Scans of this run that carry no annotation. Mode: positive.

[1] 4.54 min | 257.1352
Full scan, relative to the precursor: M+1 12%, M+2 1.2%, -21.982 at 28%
257.135 [100];
169.134 [1]

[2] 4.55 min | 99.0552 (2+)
99.055 [100];
82.065 [5];
82.048 [11];
81.070 [5];
81.045 [2];
72.044 [20];
71.069 [3];
71.060 [4];
71.049 [2];
70.065 [3];
58.065 [4];
58.053 [5];
58.029 [45];
57.058 [4];
57.045 [23];
56.050 [8];
55.037 [4];
54.034 [2]

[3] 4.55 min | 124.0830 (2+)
124.087 [100];
83.060 [5];
83.056 [2];
83.024 [1];
82.053 [1];
73.807 [1]

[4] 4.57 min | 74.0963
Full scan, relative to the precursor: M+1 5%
74.096 [100]

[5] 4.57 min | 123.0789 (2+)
123.080 [10];
82.053 [100]

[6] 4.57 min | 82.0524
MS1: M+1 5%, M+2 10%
82.052 [100];
67.029 [12];
55.037 [75];
54.034 [21]

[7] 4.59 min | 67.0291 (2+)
67.054 [3];
67.029 [100]

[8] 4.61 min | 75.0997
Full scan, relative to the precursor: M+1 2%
75.100 [100];
75.055 [2]

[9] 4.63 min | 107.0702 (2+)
119.060 [5];
105.070 [6];
91.054 [17];
89.060 [15];
79.054 [6];
66.034 [100];
56.050 [3]

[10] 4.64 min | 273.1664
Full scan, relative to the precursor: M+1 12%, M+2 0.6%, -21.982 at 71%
273.167 [100]

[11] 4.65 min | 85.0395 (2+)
85.076 [1];
85.040 [100]

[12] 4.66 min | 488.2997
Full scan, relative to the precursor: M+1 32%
74.096 [100]

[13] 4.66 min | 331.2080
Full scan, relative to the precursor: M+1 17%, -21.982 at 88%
331.208 [100]

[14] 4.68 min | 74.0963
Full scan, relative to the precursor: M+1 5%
74.096 [100]

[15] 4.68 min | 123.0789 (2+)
123.079 [6];
82.053 [100]

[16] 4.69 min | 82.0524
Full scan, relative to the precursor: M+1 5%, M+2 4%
82.053 [100];
67.029 [11];
55.037 [71];
54.034 [40]

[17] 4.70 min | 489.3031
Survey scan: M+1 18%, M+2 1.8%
75.100 [16];
74.096 [100]

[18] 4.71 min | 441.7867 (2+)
585.374 [14];
485.285 [17];
334.727 [27];
285.181 [22];
284.683 [81];
284.185 [29];
245.149 [19];
234.177 [14];
216.123 [100];
202.107 [64];
184.169 [30];
184.133 [49];
159.065 [23];
143.094 [16];
123.117 [76];
119.086 [22];
84.081 [24];
81.070 [26]

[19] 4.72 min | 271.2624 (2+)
271.263 [50];
131.107 [8];
117.091 [30];
103.075 [59];
97.101 [20];
97.065 [9];
95.085 [13];
89.060 [11];
85.101 [26];
83.085 [30];
81.070 [12];
73.065 [11];
71.086 [55];
71.049 [8];
69.070 [40];
59.049 [10];
57.070 [100];
55.055 [22]

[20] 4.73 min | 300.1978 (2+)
459.270 [9];
324.216 [8];
302.196 [10];
250.154 [26];
245.149 [26];
227.139 [11];
216.123 [62];
202.107 [44];
193.139 [22];
184.133 [12];
159.065 [23];
143.596 [9];
143.094 [100];
123.117 [42];
123.078 [9];
85.065 [25];
81.070 [17];
57.070 [23]

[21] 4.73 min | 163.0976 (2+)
163.098 [30];
140.082 [5];
136.087 [5];
122.071 [67];
122.047 [7];
107.070 [2];
101.096 [3];
89.060 [19];
82.053 [7];
81.045 [69];
57.070 [15];
55.055 [5];
54.034 [100]

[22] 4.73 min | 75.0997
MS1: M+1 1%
75.100 [100];
75.055 [1]

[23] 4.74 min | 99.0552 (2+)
99.055 [100];
82.065 [4];
82.048 [8];
81.070 [9];
79.054 [1];
72.044 [18];
71.069 [7];
71.060 [4];
71.049 [4];
70.065 [3];
58.065 [2];
58.053 [5];
58.029 [70];
57.045 [29];
56.050 [6]

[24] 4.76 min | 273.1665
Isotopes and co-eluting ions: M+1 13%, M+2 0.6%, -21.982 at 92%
273.167 [100]

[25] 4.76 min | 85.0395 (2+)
85.076 [1];
85.040 [100]

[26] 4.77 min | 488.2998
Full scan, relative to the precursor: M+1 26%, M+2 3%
74.096 [100]

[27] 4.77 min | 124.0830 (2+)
124.087 [100];
83.060 [5];
83.056 [2];
83.024 [2];
82.052 [1];
73.808 [1]

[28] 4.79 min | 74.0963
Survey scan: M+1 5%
74.096 [100]

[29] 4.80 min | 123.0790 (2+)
123.080 [7];
82.053 [100]

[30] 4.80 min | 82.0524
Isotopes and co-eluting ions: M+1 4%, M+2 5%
82.053 [100];
67.029 [12];
55.037 [81];
54.034 [15]

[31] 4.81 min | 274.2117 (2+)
74.096 [100]

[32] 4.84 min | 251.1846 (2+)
117.091 [4];
59.049 [100];
57.034 [6]

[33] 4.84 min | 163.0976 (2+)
163.098 [35];
140.082 [4];
136.087 [4];
123.079 [4];
122.071 [61];
122.047 [3];
107.070 [2];
101.096 [3];
89.060 [14];
82.053 [8];
81.045 [71];
57.070 [14];
55.055 [5];
54.034 [100]

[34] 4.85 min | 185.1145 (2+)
185.115 [48];
168.138 [18];
142.123 [18];
141.139 [74];
140.107 [16];
126.128 [6];
124.112 [5];
123.117 [5];
114.091 [56];
112.099 [11];
112.076 [7];
98.096 [20];
97.076 [5];
96.081 [6];
72.081 [100];
70.065 [17];
59.049 [5];
58.065 [9]

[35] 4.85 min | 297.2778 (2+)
149.133 [39];
135.117 [63];
133.065 [67];
121.101 [61];
111.117 [38];
109.101 [40];
107.086 [40];
97.101 [78];
97.065 [30];
95.086 [60];
93.070 [30];
83.085 [92];
81.070 [61];
71.086 [48];
69.070 [100];
67.054 [30];
57.070 [66];
55.055 [29]

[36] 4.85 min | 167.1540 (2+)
167.154 [25];
150.128 [4];
125.107 [3];
125.082 [100];
124.112 [6];
122.096 [10];
96.081 [3]

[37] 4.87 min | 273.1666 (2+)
273.167 [100];
57.070 [1]

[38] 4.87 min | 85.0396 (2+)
85.076 [2];
85.040 [100]

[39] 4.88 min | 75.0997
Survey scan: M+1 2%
75.100 [100];
58.029 [1]

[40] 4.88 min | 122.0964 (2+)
122.096 [100];
95.060 [1];
81.045 [1];
81.021 [1];
79.054 [1];
54.034 [2]

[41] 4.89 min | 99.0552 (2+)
99.055 [100];
82.065 [5];
82.048 [10];
81.070 [5];
81.045 [1];
72.044 [19];
71.069 [2];
71.060 [4];
71.049 [4];
58.065 [6];
58.053 [4];
58.029 [42];
57.058 [3];
57.045 [19];
56.050 [6];
55.037 [3];
55.018 [4];
54.034 [2]

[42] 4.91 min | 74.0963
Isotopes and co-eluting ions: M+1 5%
74.096 [100]

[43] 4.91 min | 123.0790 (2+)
123.080 [19];
82.053 [100];
81.070 [2]

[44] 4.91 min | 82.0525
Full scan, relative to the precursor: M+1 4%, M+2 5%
70.553 [95];
64.929 [100];
56.885 [91];
55.405 [79];
50.463 [81]

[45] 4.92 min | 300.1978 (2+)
416.227 [9];
345.238 [5];
324.216 [10];
302.196 [19];
216.123 [44];
202.107 [43];
193.640 [7];
193.139 [53];
159.065 [15];
145.050 [3];
128.107 [4];
123.117 [60];
115.039 [7];
102.091 [100];
99.044 [7];
84.081 [6];
81.070 [17];
62.060 [20]

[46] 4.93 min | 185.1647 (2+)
185.165 [51];
168.138 [15];
142.123 [19];
141.139 [69];
140.107 [18];
126.128 [6];
124.112 [4];
123.117 [6];
114.091 [56];
112.100 [9];
112.076 [8];
98.096 [19];
97.076 [5];
96.081 [5];
72.081 [100];
70.065 [19];
59.049 [4];
58.065 [9]

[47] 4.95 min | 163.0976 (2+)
163.098 [31];
140.082 [7];
136.087 [4];
123.079 [4];
122.071 [61];
107.070 [3];
101.096 [3];
89.060 [10];
82.052 [5];
81.045 [75];
57.070 [13];
55.055 [5];
54.034 [100]

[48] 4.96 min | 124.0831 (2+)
124.087 [100];
83.060 [4];
83.056 [1];
83.024 [1];
82.053 [1]

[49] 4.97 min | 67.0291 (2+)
67.054 [1];
67.029 [100]

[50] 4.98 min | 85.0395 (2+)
85.040 [100];
68.050 [1];
67.054 [1]

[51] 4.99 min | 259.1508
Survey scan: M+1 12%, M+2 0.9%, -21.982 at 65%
259.151 [100]

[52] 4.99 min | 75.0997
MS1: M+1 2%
75.100 [100];
58.029 [1]

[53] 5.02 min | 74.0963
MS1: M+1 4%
74.096 [100]

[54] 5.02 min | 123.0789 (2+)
123.080 [9];
82.052 [100]

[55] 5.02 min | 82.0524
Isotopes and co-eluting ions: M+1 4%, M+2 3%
82.053 [100];
61.930 [10];
55.037 [60];
54.034 [26]

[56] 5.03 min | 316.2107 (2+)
316.211 [12];
216.123 [3];
128.107 [4];
123.117 [27];
115.039 [5];
102.091 [100];
84.081 [2];
81.070 [5];
62.060 [7]

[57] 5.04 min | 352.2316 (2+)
202.107 [17];
131.070 [21];
127.073 [27];
123.081 [23];
113.060 [100];
111.080 [30];
101.060 [32];
99.044 [22];
97.065 [68];
95.085 [24];
85.065 [14];
81.070 [13];
79.054 [13];
69.070 [19];
67.054 [18];
59.049 [26];
57.034 [14];
55.054 [31]

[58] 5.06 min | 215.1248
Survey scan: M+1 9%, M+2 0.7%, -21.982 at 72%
215.125 [100];
123.080 [1]

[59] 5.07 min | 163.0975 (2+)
163.098 [24];
136.087 [5];
122.071 [56];
101.096 [5];
89.060 [16];
82.052 [5];
81.045 [71];
57.070 [20];
55.055 [8];
54.034 [100]

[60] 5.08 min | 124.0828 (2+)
83.060 [100];
83.056 [32];
83.024 [16];
82.052 [24]

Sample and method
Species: Mus musculus
Instrument: Thermo Exactive Plus Orbitrap
Sample: time: 9 h; method: HILIC, positive mode; treatment: medium control (no LPS, complete medium); genotype: wild type; material: bone marrow-derived macrophages; chromatography: HILIC; XBridge BEH Amide (150 x 2.1mm, 2.5um)
Study: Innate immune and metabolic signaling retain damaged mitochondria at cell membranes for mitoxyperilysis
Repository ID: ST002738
